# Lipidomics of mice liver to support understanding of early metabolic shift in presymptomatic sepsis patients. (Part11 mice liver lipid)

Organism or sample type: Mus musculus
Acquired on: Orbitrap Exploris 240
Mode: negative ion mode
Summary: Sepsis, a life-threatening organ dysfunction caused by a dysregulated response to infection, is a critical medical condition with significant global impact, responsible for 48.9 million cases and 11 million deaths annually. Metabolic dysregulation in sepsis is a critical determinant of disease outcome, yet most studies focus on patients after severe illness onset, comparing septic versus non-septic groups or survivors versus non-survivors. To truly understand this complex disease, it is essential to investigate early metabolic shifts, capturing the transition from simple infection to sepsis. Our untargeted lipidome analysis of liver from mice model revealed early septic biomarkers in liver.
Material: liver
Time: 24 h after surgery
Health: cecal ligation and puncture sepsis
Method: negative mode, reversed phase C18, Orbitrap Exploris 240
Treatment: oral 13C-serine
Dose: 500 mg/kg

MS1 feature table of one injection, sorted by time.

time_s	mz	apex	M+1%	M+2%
625	1085.417	7.3e4	-	-
625	1079.467	6.7e4	-	-
625	326.187	6.7e4	-	-
626	886.484	3.1e5	67	33
626	1064.490	8.0e4	-	-
626	461.116	7.5e4	-	-
626	944.441	6.5e4	-	-
626	838.540	6.4e4	-	-
626	1016.426	6.0e4	-	-
626	491.359	3.0e5	-	-
626	829.535	2.0e5	-	-
626	979.500	1.5e5	-	-
626	817.157	1.5e5	-	-
626	827.500	1.3e5	-	-
626	908.207	1.0e5	-	-
626	1058.472	8.0e4	-	-
627	892.606	2.1e5	-	-
627	203.074	1.4e5	-	-
627	1109.108	1.2e5	-	-
627	997.504	1.1e5	-	-
627	986.474	1.1e5	-	-
627	907.208	8.6e4	-	-
627	967.191	6.5e4	-	-
627	1145.197	6.2e4	-	-
628	911.465	2.8e5	71	-
628	980.456	1.8e5	-	-
628	771.554	1.6e5	-	-
628	915.475	1.2e5	-	-
628	968.503	1.0e5	-	-
628	1016.493	9.3e4	-	-
628	949.458	8.8e4	-	-
628	961.484	7.7e4	-	-
628	1087.424	7.3e4	-	-
628	883.518	6.7e4	-	-
628	965.196	6.5e4	-	-
628	966.491	2.8e5	34	-
628	901.523	2.6e5	-	-
628	224.027	2.5e5	-	-
628	852.513	1.9e5	-	-
628	1104.112	1.9e5	-	-
628	916.470	1.3e5	54	-
628	867.466	1.3e5	-	-
628	769.502	8.4e4	-	-
628	581.526	8.0e4	-	-
628	205.988	5.9e4	-	-
629	203.087	3.1e5	-	-
629	904.520	2.1e5	-	-
629	866.511	1.6e5	-	-
629	866.463	1.3e5	-	-
629	1054.247	1.2e5	-	-
629	265.148	1.1e5	-	-
629	449.312	8.1e4	-	-
629	241.056	2.6e5	-	-
629	1051.250	2.2e5	91	91
629	920.463	1.6e5	51	71
629	942.565	1.4e5	69	-
629	492.362	1.2e5	-	-
629	830.541	1.1e5	74	-
629	818.159	1.0e5	-	-
630	881.523	3.1e5	65	27
630	240.059	3.1e5	-	-
630	225.025	2.2e5	-	-
630	996.502	1.9e5	-	-
630	840.471	8.3e4	-	-
630	1022.217	8.0e4	-	-
630	227.495	7.9e4	-	-
630	1023.451	7.8e4	-	-
630	422.230	6.7e4	-	-
631	981.465	2.0e5	69	-
631	203.082	1.9e5	-	-
631	908.466	1.2e5	-	-
631	277.184	9.3e4	-	-
631	929.378	8.0e4	-	-
631	291.200	8.0e4	-	-
631	905.522	7.5e4	-	-
631	835.477	7.0e4	-	-
631	227.492	6.4e4	-	-
631	978.496	2.4e5	-	-
631	838.539	8.5e4	-	-
632	1106.110	2.5e5	80	63
632	343.994	2.3e5	-	-
632	914.473	2.3e5	-	-
632	953.471	1.9e5	-	-
632	913.480	1.8e5	-	-
632	958.470	1.3e5	-	-
632	1166.121	9.9e4	74	-
632	744.546	9.5e4	-	-
632	1110.108	9.2e4	-	-
632	1120.136	8.3e4	-	-
632	326.187	6.8e4	-	-
632	902.456	6.4e4	-	-
633	918.486	2.3e5	-	-
633	1010.476	1.3e5	76	67
633	948.456	1.2e5	-	-
633	344.135	8.4e4	-	-
633	835.581	6.8e4	-	-
633	421.226	2.4e5	-	-
633	948.508	2.0e5	75	-
633	201.071	1.8e5	-	-
633	377.273	1.5e5	-	-
633	956.457	1.1e5	-	-
633	1049.453	9.6e4	-	-
633	1058.477	8.1e4	-	-
634	1118.137	3.1e5	-	-
634	1094.442	2.6e5	55	31
634	1105.114	1.6e5	-	-
634	512.166	1.3e5	-	-
634	970.438	1.3e5	76	30
634	1101.464	9.6e4	58	-
634	853.519	8.9e4	-	-
634	1165.123	8.0e4	-	-
634	960.473	6.5e4	73	79
635	970.501	2.8e5	-	-
635	826.497	2.8e5	-	-
635	837.535	2.3e5	-	-
635	892.484	2.0e5	50	53
635	919.495	1.5e5	-	-
635	1038.426	9.6e4	-	-
635	1078.463	7.1e4	-	-
635	1033.474	2.4e5	46	-
635	1048.444	1.0e5	-	-
635	1146.198	9.7e4	100	53
635	1002.457	5.9e4	-	-
635	1230.417	5.9e4	-	-
635	1179.411	5.8e4	77	-
636	1100.460	1.3e5	-	-
636	1162.431	1.3e5	-	-
636	1022.449	1.1e5	-	-
636	239.903	8.1e4	-	-
636	1145.199	7.8e4	-	-
636	909.472	7.5e4	-	-
636	260.932	7.0e4	-	-
636	1050.448	6.8e4	-	-
636	1016.428	6.3e4	-	-
637	306.937	1.4e5	-	-
637	348.984	6.9e4	-	-
637	1164.123	6.6e4	-	-
637	1224.398	6.3e4	-	-
637	1038.489	6.0e4	-	-
637	494.245	2.6e5	-	-
637	922.513	1.2e5	57	-
638	840.612	5.7e4	-	-
639	502.138	1.9e5	-	-
639	607.328	1.7e5	-	-
639	652.513	1.0e5	54	-
639	308.907	9.7e4	-	-
639	990.501	7.6e4	58	-
639	300.003	6.0e4	-	-
639	860.541	2.0e5	55	16
640	255.822	1.5e5	-	-
640	574.497	9.9e4	-	-
641	601.516	7.4e4	-	-
642	584.526	1.9e5	53	-
649	868.606	5.9e4	55	-
651	764.580	9.7e4	-	-
652	261.892	1.6e5	-	-
653	776.340	1.5e5	58	108
653	494.106	1.2e5	-	-
653	263.889	1.1e5	-	-
653	780.337	6.2e4	-	-
653	786.369	9.6e4	46	57
654	504.135	1.2e5	-	-
654	880.523	8.2e4	-	-
654	956.457	6.7e4	93	64
654	1024.445	6.2e4	-	-
654	931.461	6.1e4	-	-
655	777.473	1.7e5	48	-
655	925.597	1.7e5	-	-
655	465.247	9.3e4	-	-
655	894.488	9.2e4	63	-
655	705.511	8.3e4	41	-
655	998.446	7.9e4	48	-
655	1001.452	6.1e4	-	-
655	257.955	6.0e4	-	-
655	765.584	5.9e4	-	-
655	908.569	5.8e4	-	-
655	300.013	5.8e4	-	-
655	818.591	2.8e5	52	17
655	800.497	2.5e5	43	46
655	252.997	2.1e5	-	-
655	1009.474	1.1e5	60	-
655	846.577	1.0e5	57	-
655	857.523	8.3e4	63	-
655	1071.445	8.3e4	-	-
655	608.331	8.0e4	35	-
655	1206.417	6.8e4	55	-
655	884.466	5.8e4	77	-
655	222.985	5.8e4	-	-
656	880.606	3.2e5	56	-
656	840.507	1.9e5	56	24
656	826.500	1.3e5	-	-
656	827.511	1.3e5	47	-
656	930.456	1.1e5	-	-
656	491.359	1.1e5	39	-
656	1138.430	1.0e5	51	-
656	992.580	1.0e5	-	-
656	868.485	9.0e4	-	-
656	773.500	8.3e4	66	28
656	274.960	8.0e4	-	-
656	313.054	7.8e4	-	-
